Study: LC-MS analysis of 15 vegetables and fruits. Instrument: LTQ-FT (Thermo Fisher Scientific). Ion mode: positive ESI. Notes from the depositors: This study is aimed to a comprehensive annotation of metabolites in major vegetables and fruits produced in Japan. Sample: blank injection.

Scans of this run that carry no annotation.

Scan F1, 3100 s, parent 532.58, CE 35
263.83:5 282.33:100 283.27:15 294.56:10 307.10:7 309.32:18 314.02:5 327.08:6 335.03:6 362.11:6 420.11:8 438.68:5 439.32:5 469.19:6 479.27:7 486.43:7 487.23:7 495.33:4 497.06:5 515.12:26 520.72:6 532.68:38

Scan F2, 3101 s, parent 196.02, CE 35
90.16:5 134.07:6 136.97:6 137.98:19 139.03:35 151.70:10 154.88:100 167.97:4 175.24:17 177.91:20 179.00:7 183.35:5 184.24:6

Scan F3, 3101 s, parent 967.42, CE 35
873.78:90 915.25:100 921.61:37 928.83:61

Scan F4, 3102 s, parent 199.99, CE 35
158.88:100 181.97:8

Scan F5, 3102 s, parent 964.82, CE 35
682.65:57 851.44:88 917.82:100 933.41:53

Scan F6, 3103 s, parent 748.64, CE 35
605.34:79 639.29:45 679.88:88 682.71:23 702.79:47 704.97:21 710.19:100 720.84:41 727.87:13 730.90:29

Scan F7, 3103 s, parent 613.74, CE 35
237.37:20 305.46:100 307.64:33 309.21:80 349.45:76 378.38:19 448.19:31 455.05:79 463.68:33 478.03:42 492.17:32 536.83:50 566.84:88 568.94:33 571.85:23 572.55:19 577.86:47 590.65:30 594.98:30 602.28:16 611.75:18 613.69:51

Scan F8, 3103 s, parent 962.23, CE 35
651.18:31 733.56:33 860.75:21 880.43:50 918.61:29 934.42:100 944.72:15 962.39:55

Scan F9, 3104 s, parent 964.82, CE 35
919.20:34 946.59:52 964.45:100

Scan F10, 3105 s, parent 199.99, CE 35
158.90:100 181.84:10

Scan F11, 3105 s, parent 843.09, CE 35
294.39:20 763.19:32 788.25:12 804.97:36 818.50:13 824.72:100

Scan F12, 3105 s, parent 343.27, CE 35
301.81:6 325.30:100

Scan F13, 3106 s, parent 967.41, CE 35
686.75:36 700.83:18 884.71:60 903.50:100 948.60:21

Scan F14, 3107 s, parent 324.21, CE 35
268.14:100

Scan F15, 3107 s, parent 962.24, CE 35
655.84:100 787.07:17 847.72:69 944.10:46 962.50:12

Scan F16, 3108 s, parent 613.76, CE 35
223.21:24 265.18:37 267.33:46 306.46:46 307.37:100 349.35:23 388.90:30 394.97:25 396.75:29 409.38:23 415.21:31 455.15:83 473.23:75 477.85:26 481.35:24 509.83:24 557.82:30 567.54:49 572.85:22 576.73:45 595.54:82 596.37:74

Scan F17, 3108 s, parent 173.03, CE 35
131.80:100

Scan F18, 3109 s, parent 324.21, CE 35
268.11:100

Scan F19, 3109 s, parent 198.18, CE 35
66.83:19 68.88:52 71.93:23 78.88:18 80.90:45 82.89:96 85.84:27 92.92:36 94.93:49 96.94:100 99.95:24 106.95:51 108.93:17 110.96:37 113.99:24 120.90:52 124.99:19 128.06:23 134.98:17 156.10:19 163.06:22 180.13:14

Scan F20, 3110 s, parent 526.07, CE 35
156.95:20 221.07:31 228.05:35 265.24:39 297.29:19 309.24:25 314.90:36 327.28:56 350.96:26 367.13:43 433.93:26 446.56:30 451.36:27 468.56:24 472.49:22 481.29:33 499.49:21 503.65:22 507.51:80 508.30:54 509.25:100 512.37:21

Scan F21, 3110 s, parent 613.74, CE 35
229.34:13 248.82:15 262.11:14 305.27:32 306.50:29 307.27:47 309.11:10 455.31:25 470.03:16 475.14:11 511.17:12 513.05:13 540.32:18 555.40:11 566.25:24 567.54:68 578.50:28 584.68:43 592.14:23 595.60:100 596.41:24 613.76:12

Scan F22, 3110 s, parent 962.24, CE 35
707.30:30 903.93:17 939.61:100

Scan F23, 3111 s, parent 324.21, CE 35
268.10:100

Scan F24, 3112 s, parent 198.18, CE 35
66.89:21 68.89:45 70.88:17 71.85:21 78.90:21 80.81:48 82.87:99 84.77:14 85.87:22 92.94:49 94.85:50 96.78:100 99.94:44 106.86:56 110.87:36 113.99:35 120.89:63 124.90:14 127.93:24 134.92:17 163.01:14 180.07:21

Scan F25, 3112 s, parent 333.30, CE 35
116.88:41 122.90:11 131.01:12 138.94:14 140.92:45 150.99:14 174.99:28 180.99:15 192.99:87 198.88:35 227.28:8 256.97:28 263.42:12 271.22:7 287.09:100 290.07:7 291.94:33 297.38:15 304.81:33 315.03:74 316.19:14 324.70:10

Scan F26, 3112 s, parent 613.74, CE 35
305.40:39 307.31:46 308.21:48 349.62:11 358.98:11 409.03:12 415.07:15 455.26:25 467.60:11 511.18:14 515.62:16 550.12:16 559.38:22 559.99:28 567.56:53 577.21:10 578.17:10 585.75:15 590.12:15 595.29:100 595.97:24 614.10:13

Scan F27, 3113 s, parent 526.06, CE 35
203.34:22 243.32:40 283.18:45 309.07:33 310.42:24 323.31:27 327.34:16 363.08:35 367.21:23 369.21:20 385.22:54 392.42:40 427.81:74 466.32:24 467.24:33 470.85:24 480.82:20 494.18:30 497.37:36 506.08:18 507.83:41 509.01:100

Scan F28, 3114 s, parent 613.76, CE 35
219.04:13 286.74:18 305.39:39 306.30:12 307.38:100 308.52:34 309.20:10 341.28:23 346.46:10 374.98:22 415.20:12 454.15:28 454.93:30 518.60:11 523.39:12 559.61:10 567.65:13 575.80:12 590.50:13 596.18:29 597.01:52 605.06:15

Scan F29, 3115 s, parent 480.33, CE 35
180.91:8 238.16:18 281.32:13 284.26:33 285.31:12 328.17:8 336.70:18 347.11:12 353.41:20 356.06:11 359.36:19 367.76:24 383.00:21 398.47:9 407.14:9 435.24:36 438.82:23 442.97:20 456.54:14 458.51:36 462.25:100 462.94:29

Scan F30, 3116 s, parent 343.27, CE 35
325.22:100

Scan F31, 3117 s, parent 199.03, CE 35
68.81:48 71.81:21 78.85:19 80.89:56 82.95:79 85.88:22 92.91:39 94.92:37 95.96:22 96.96:66 99.95:33 106.88:50 111.00:37 114.01:23 120.96:46 124.99:16 128.06:30 134.99:19 157.40:19 158.02:100 162.93:23 181.05:52

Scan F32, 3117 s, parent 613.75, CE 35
265.10:46 305.31:40 306.31:49 307.56:95 308.82:55 309.51:59 313.86:34 321.45:39 349.60:68 395.76:26 409.14:26 455.01:79 466.47:26 473.33:37 493.60:73 499.42:41 509.32:56 532.57:40 567.41:22 568.33:27 595.05:100 604.77:68

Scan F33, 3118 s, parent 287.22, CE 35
161.06:7 163.08:6 171.44:4 174.88:6 189.06:7 199.27:4 203.11:5 213.15:5 215.33:5 217.15:5 224.99:19 227.14:4 241.12:6 245.90:38 255.18:12 259.23:8 259.99:8 269.19:100

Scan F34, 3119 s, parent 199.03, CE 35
68.91:47 70.84:20 78.92:21 80.85:45 82.88:77 92.95:48 94.85:47 96.96:100 99.96:24 106.89:57 110.04:16 110.91:68 113.95:19 120.98:40 124.97:17 128.10:26 135.00:16 153.09:15 157.96:87 163.07:19 180.18:21 181.03:63

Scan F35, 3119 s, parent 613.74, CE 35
305.57:14 306.52:79 307.33:75 309.16:91 340.50:9 349.44:74 350.32:11 415.28:17 455.12:48 484.36:15 510.64:27 545.89:19 553.80:21 567.05:32 572.59:12 577.80:11 581.61:23 587.79:14 590.50:46 594.82:54 595.91:100 596.67:10

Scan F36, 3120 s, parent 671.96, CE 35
272.32:23 279.32:18 301.09:23 339.44:28 371.59:17 381.45:23 453.31:65 455.09:45 462.86:18 473.64:24 526.03:42 546.77:24 549.49:19 575.22:50 598.94:26 611.17:56 625.46:39 626.66:38 628.34:44 630.80:36 635.88:37 653.62:100

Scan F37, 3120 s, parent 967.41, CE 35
685.37:56 821.76:48 822.83:100 848.87:76 878.62:40 921.51:82 931.55:76 945.22:63 949.06:61 949.93:97

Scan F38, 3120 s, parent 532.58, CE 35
261.23:5 280.32:9 282.29:100 283.44:19 419.59:7 420.59:12 425.74:5 460.41:4 487.06:16 489.42:5 491.76:4 496.93:6 505.11:12 513.91:17 515.12:24 532.61:35

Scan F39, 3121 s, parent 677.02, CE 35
262.42:21 307.39:71 555.01:13 568.60:9 629.10:14 630.84:15 632.65:8 635.67:54 641.07:19 650.87:100 652.28:37 656.96:11 658.31:15 658.93:42

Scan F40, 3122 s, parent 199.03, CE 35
68.83:35 71.89:19 78.91:18 80.94:45 82.94:80 83.92:14 92.91:41 94.99:34 96.95:69 99.93:26 106.92:39 110.97:47 114.03:26 120.89:39 125.02:16 128.03:19 135.03:12 156.97:16 157.96:100 163.02:18 180.00:13 181.07:50

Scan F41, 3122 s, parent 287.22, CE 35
110.86:8 149.16:5 151.02:8 156.80:6 159.02:9 160.98:7 174.93:7 185.00:5 186.93:4 199.12:10 222.95:7 224.84:8 227.16:7 229.14:7 230.95:7 246.02:38 255.14:13 259.21:10 269.14:100 270.23:5 272.09:5 278.16:9

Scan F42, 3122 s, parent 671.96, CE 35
265.17:35 266.49:23 273.12:19 308.48:21 353.02:23 397.17:19 415.22:33 421.14:25 431.14:18 455.36:100 473.12:89 504.77:33 513.23:23 608.41:19 612.31:20 625.41:49 626.17:53 628.67:30 629.85:21 635.50:38 653.29:74 655.08:76

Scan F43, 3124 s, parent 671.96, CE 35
262.30:33 263.12:30 273.40:45 363.22:40 366.98:26 403.80:21 413.05:35 494.95:23 509.50:37 512.99:32 531.41:41 553.27:43 582.42:55 584.85:42 618.82:39 625.77:100 631.20:80 637.86:37 644.91:48 652.97:24 654.13:96 656.58:57

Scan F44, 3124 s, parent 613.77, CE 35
177.08:20 216.91:14 233.88:22 279.31:42 305.29:92 306.60:63 307.49:30 308.78:15 335.50:24 349.29:100 414.88:16 455.50:88 509.51:17 540.12:17 555.13:15 555.99:17 572.79:14 577.71:17 581.10:16 595.27:31 596.27:57 613.49:77

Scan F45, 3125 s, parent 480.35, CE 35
188.89:22 212.59:33 215.15:39 283.04:22 296.32:31 331.32:34 336.63:24 351.97:56 361.36:22 378.33:30 380.10:36 406.10:42 407.42:26 425.46:24 430.19:28 433.08:22 435.14:92 438.92:100 439.88:23 461.76:55 462.81:73 463.42:90

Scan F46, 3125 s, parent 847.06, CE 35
563.40:22 730.77:63 789.29:42 797.51:100 828.14:37 830.26:48

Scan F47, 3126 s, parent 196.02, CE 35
82.76:5 88.98:8 94.79:6 95.82:4 123.89:4 137.96:16 138.98:58 152.05:7 154.85:100 175.35:35 178.12:44 184.24:16 187.04:5 196.10:6

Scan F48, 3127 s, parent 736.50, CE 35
349.28:14 469.25:12 539.20:24 546.36:42 591.56:65 648.27:69 662.67:36 670.24:52 685.38:18 690.30:26 718.24:52 736.46:100

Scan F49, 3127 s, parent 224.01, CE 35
182.80:100 200.81:4 205.74:6 207.00:11 207.95:5

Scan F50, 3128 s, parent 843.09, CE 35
313.28:36 546.38:14 570.18:56 602.84:37 758.43:28 764.51:40 783.25:35 797.58:24 799.69:100 813.28:91

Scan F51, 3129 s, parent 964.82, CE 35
751.18:100 774.57:45 831.16:93 937.72:94 964.59:93

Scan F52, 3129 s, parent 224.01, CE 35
182.90:100 200.81:5 207.11:14 207.97:7

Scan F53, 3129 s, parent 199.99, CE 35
158.84:100 181.95:9

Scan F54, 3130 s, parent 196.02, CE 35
134.06:10 138.01:21 138.96:39 150.80:6 153.92:7 154.85:100 168.05:4 175.16:13 177.89:20 184.26:10

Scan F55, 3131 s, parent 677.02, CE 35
352.34:17 390.49:19 395.36:48 454.30:28 504.85:100 528.53:13 612.96:43 616.82:60 634.74:36 652.36:66 658.55:89 659.30:59 661.67:33 667.44:87 676.77:51

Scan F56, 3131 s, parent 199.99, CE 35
158.77:100 181.94:7

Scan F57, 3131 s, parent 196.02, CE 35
136.85:5 138.01:21 138.94:41 150.07:6 151.27:9 153.85:4 154.92:100 160.83:5 167.94:8 172.65:9 175.25:21 178.07:27 179.02:9 184.40:9

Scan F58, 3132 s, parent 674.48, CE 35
324.05:6 336.34:23 367.65:6 399.29:7 512.20:15 516.19:8 594.26:37 616.69:17 620.31:10 628.03:19 646.62:9 655.31:14 656.31:100 658.55:27 672.03:6 674.79:7

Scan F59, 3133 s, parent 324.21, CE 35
268.09:100

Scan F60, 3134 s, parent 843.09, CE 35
278.08:24 300.32:56 313.13:16 331.10:48 710.91:12 737.05:16 768.77:16 781.29:68 782.41:29 800.03:34 815.89:44 824.23:45 824.92:100

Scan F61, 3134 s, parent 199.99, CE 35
82.88:5 97.94:5 158.78:100 181.92:7

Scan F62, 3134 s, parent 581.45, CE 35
177.21:13 191.19:18 275.21:12 286.40:25 297.09:10 308.56:16 413.49:12 420.69:19 425.52:10 443.29:18 447.30:10 458.04:12 463.97:11 495.40:14 503.44:31 537.47:11 540.06:18 558.67:10 563.17:100 564.37:56 572.08:39 581.40:19

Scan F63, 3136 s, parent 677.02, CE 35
307.18:13 411.22:11 453.35:12 455.43:19 500.95:23 537.20:15 558.14:36 567.07:44 575.12:37 587.05:15 599.49:54 605.23:36 621.38:24 630.56:39 631.32:62 636.04:12 637.71:24 639.04:11 647.27:33 658.62:100
